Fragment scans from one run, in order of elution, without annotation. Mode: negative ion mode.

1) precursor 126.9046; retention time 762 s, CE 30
* peak 126.905 / 1.000

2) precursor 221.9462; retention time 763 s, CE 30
* peak 149.005 / 1.000

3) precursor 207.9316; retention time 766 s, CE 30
* peak 101.941 / 1.000

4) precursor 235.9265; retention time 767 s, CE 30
* peak 101.941 / 1.000

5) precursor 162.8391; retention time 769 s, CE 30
* peak 145.890 / 1.000

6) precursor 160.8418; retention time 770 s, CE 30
* peak 153.097 / 1.000

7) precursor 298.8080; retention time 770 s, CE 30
* peak 126.904 / 1.000

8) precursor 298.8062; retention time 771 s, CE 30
* peak 126.904 / 1.000
* peak 154.020 / 0.133

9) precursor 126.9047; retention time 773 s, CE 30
* peak 126.906 / 1.000

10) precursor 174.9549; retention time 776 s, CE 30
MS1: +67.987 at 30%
* peak 161.481 / 1.000

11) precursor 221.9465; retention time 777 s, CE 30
* peak 168.866 / 1.000

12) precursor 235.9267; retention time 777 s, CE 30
* peak 101.942 / 0.721
* peak 102.949 / 1.000

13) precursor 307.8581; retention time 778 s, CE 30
* peak 129.676 / 0.857
* peak 241.115 / 1.000

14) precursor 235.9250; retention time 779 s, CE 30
* peak 102.948 / 1.000

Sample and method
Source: Ipomoea batatas
Instrument: Shimadzu LCMS-9030
Material: leaves
Method: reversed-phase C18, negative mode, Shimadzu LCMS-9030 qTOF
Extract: 80% methanol
Strain: Atacama
Sample: sample source: leaves Biological Replication
Study: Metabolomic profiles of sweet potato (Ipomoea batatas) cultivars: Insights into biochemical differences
